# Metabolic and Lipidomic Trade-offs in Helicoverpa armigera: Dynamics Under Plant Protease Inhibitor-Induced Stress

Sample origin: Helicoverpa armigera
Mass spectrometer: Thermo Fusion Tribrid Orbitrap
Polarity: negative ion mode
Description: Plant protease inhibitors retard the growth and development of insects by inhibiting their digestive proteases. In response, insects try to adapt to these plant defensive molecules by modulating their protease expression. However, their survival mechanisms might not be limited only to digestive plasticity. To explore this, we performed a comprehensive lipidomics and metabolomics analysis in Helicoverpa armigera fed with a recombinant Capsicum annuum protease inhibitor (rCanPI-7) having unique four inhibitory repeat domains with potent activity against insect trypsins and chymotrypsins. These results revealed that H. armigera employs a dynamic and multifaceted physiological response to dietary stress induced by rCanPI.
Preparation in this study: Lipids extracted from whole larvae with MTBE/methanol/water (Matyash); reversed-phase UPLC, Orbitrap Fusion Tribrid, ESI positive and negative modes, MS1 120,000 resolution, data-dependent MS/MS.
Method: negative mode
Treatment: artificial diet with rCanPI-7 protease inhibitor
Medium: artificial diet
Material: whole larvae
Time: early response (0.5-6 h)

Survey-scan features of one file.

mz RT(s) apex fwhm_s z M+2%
412.2891 351 1.2e4 16 - -
307.7469 351 1.2e4 9 - -
470.1609 351 1.1e4 13 - -
312.7431 351 1.1e4 11 - -
921.3921 351 9.7e3 23 - -
279.2235 351 9.7e3 13 - -
681.1407 351 9.6e3 35 - -
468.8966 353 7.4e4 90 1 -
325.2383 353 7.2e4 20 1 -
242.9434 353 6.1e4 172 - -
398.1319 353 6.0e4 13 1 30
536.8841 353 6.0e4 207 1 -
473.2825 353 5.3e4 41 1 -
347.2203 353 5.1e4 16 1 -
395.1529 353 4.5e4 25 - -
466.1663 353 3.9e4 13 1 -
451.1143 353 3.8e4 13 1 54
642.3958 353 3.7e4 16 1 -
559.4733 353 3.6e4 11 1 -
587.4319 353 3.0e4 34 1 -
486.8179 353 2.8e4 86 - -
311.1686 353 2.7e4 18 1 -
695.5221 353 2.4e4 34 1 -
329.1524 353 2.4e4 13 - -
511.2736 353 2.1e4 16 - -
254.9168 353 1.9e4 43 - -
483.1951 353 1.8e4 23 - -
619.1705 353 1.8e4 25 - -
526.8664 353 1.7e4 76 - -
749.1282 353 1.5e4 20 - -
328.1684 353 1.4e4 21 - -
507.3149 353 1.3e4 16 - -
606.1359 353 1.3e4 21 - -
534.1539 353 1.3e4 18 - -
885.1029 353 1.2e4 18 - -
398.8864 353 1.1e4 170 - -
297.1528 353 1.1e4 18 - -
264.9344 353 1.1e4 55 - -
695.4121 353 1.1e4 53 - -
693.5484 353 9.4e3 12 - -
452.8604 353 9.2e3 208 - -
485.0687 355 6.6e4 12 1 -
338.1972 355 4.6e4 50 - -
603.1139 355 4.2e4 12 1 -
535.3559 355 3.2e4 11 1 40
418.8304 355 3.0e4 145 - -
332.9217 355 2.6e4 56 - -
513.0636 355 2.5e4 12 - -
328.8610 355 2.0e4 64 - -
545.3850 355 2.0e4 7 - -
551.1827 355 2.0e4 28 1 -
310.7466 355 1.6e4 14 - -
415.2077 355 1.2e4 18 - -
405.2678 355 1.2e4 11 - -
235.9260 355 1.1e4 81 - -
279.2419 355 1.1e4 18 - -
707.4745 355 1.1e4 20 1 -
817.1158 355 1.0e4 30 - -
481.3535 355 9.6e3 39 - -
613.3150 357 7.4e4 14 1 35
405.1612 357 3.8e4 21 1 -
557.1084 357 3.3e4 12 1 -
691.3313 357 2.2e4 14 1 -
322.9044 357 2.0e4 51 - -
328.9035 357 1.3e4 103 - -
823.1327 357 1.2e4 20 - -
318.9472 357 9.9e3 37 - -
309.1706 358 5.2e4 46 - -
532.3020 358 4.3e4 14 1 -
361.1631 358 4.0e4 32 1 -
600.2898 358 3.7e4 12 1 -
354.3013 358 3.4e4 12 - -
668.2773 358 2.7e4 14 1 -
254.9263 358 2.5e4 48 - -
736.2648 358 2.1e4 12 1 -
430.9282 358 1.9e4 179 - -
640.3341 358 1.9e4 18 1 -
627.4244 358 1.7e4 43 1 -
515.8965 358 1.7e4 168 - -
489.3044 358 1.7e4 12 - -
687.1578 358 1.4e4 41 - -
804.2525 358 1.4e4 14 - -
515.3743 358 1.2e4 12 - -
872.2391 358 1.1e4 12 - -
637.3959 358 1.1e4 9 - -
722.5410 362 3.9e4 32 - -
554.8053 362 2.6e4 85 - -
790.5251 362 2.1e4 25 1 -
699.4953 362 1.3e4 14 - -
318.9520 362 1.0e4 47 - -
257.0518 362 9.4e3 46 - -
615.3902 364 4.7e4 16 1 -
919.4744 364 4.2e4 38 1 -
498.9156 364 1.9e4 199 - -
697.5382 364 1.2e4 19 - -
367.2468 364 1.1e4 11 - -
448.8596 364 1.1e4 47 - -
757.4533 366 1.9e4 10 1 -
534.3177 366 1.8e4 16 - -
511.3462 366 1.3e4 12 1 -
602.3053 366 1.0e4 16 - -
494.3252 367 2.2e4 14 - -
477.3043 369 5.2e4 26 1 -
490.3302 369 2.2e4 14 1 -
701.5117 371 3.6e4 24 - -
402.3012 371 2.3e4 12 1 -
526.8556 371 2.0e4 70 - -
340.2855 371 1.1e4 14 - -
891.5255 371 9.2e3 12 1 -
238.9316 373 4.5e4 204 - -
308.9160 373 3.0e4 85 - -
493.3382 373 2.7e4 14 1 -
582.3776 373 1.3e4 14 - -
719.5221 374 3.4e4 16 1 -
376.9035 374 3.4e4 86 - -
500.8524 374 2.7e4 56 - -
333.9380 374 2.2e4 85 - -
434.8621 374 1.5e4 69 - -
645.3059 374 9.5e3 9 - -
723.5540 376 4.2e4 21 1 -
369.3009 376 2.0e4 14 - -
380.1666 376 1.8e4 29 - -
577.3177 376 1.6e4 14 - -
492.3460 376 9.8e3 16 - -
637.4323 376 9.3e3 12 - -
408.1608 378 2.4e4 37 - -
296.8901 378 1.5e4 69 - -
393.8936 378 1.3e4 215 - -
360.9741 378 1.2e4 63 - -
599.3956 378 9.4e3 15 - -
380.3169 379 3.3e4 12 1 -
565.3744 379 2.3e4 12 1 -
240.9286 379 1.6e4 106 - -
438.8739 379 1.0e4 44 - -
637.4688 379 9.4e3 31 - -
306.9190 381 8.5e4 202 - -
469.9128 381 2.6e4 54 - -
364.8775 381 1.6e4 67 - -
590.9023 381 1.4e4 118 - -
366.8746 381 1.2e4 67 - -
428.9614 381 1.1e4 53 - -
564.9366 381 1.1e4 45 - -
647.8600 381 1.0e4 49 - -
390.8806 381 1.0e4 81 - -
561.3580 383 4.9e4 15 1 -
504.8644 383 3.0e4 58 - -
675.3354 383 2.3e4 14 1 -
459.8840 383 1.1e4 49 - -
643.2653 383 9.4e3 8 - -
515.3527 385 1.1e4 12 - -
567.2610 386 5.4e4 16 1 -
551.3293 386 2.9e4 14 1 42
657.2307 386 1.9e4 16 - -
415.2854 386 1.8e4 16 1 -
635.2487 386 1.7e4 16 1 -
589.2432 386 1.4e4 17 - -
808.8340 386 1.2e4 40 - -
506.8612 386 1.2e4 60 - -
329.2333 386 1.2e4 376 - -
793.2055 386 1.1e4 16 - -
527.8712 386 1.1e4 51 - -
786.8433 388 2.6e4 40 - -
635.4168 388 1.8e4 14 - -
502.8494 388 1.7e4 47 - -
507.8756 388 1.5e4 207 - -
595.8589 388 1.0e4 40 - -
483.2786 390 6.9e4 16 1 -
475.3389 390 4.7e4 14 1 -
428.3170 390 2.0e4 14 1 -
587.3601 390 1.3e4 14 - -
725.2183 390 1.2e4 14 - -
511.8848 390 1.1e4 65 - -
575.8634 390 9.7e3 78 - -
642.8364 390 9.3e3 44 - -
512.8781 391 4.0e4 74 - -
401.9253 391 2.2e4 72 - -
708.8270 391 1.8e4 45 - -
734.8291 391 1.2e4 38 - -
677.5116 391 1.0e4 11 - -
465.3101 391 1.0e4 7 - -
646.8565 393 6.3e4 69 - -
874.5453 393 5.9e4 21 1 -
572.8519 393 3.3e4 51 - -
640.8395 393 2.3e4 47 - -
850.8190 393 1.7e4 31 - -
603.4268 393 1.3e4 60 - -
574.8486 393 1.1e4 51 - -
770.4985 395 3.3e4 41 - -
368.3168 395 2.5e4 14 1 -
648.8529 395 2.1e4 47 - -
786.4934 395 1.8e4 19 - -
662.8291 395 1.4e4 45 - -
776.8145 395 1.4e4 37 - -
265.9506 395 1.3e4 83 - -
673.8757 395 1.2e4 35 - -
773.3753 395 1.1e4 18 1 -
942.5325 395 1.0e4 14 - -
701.3511 397 8.4e4 20 1 13
669.2809 397 3.6e4 11 1 -
589.9011 397 3.0e4 145 - -
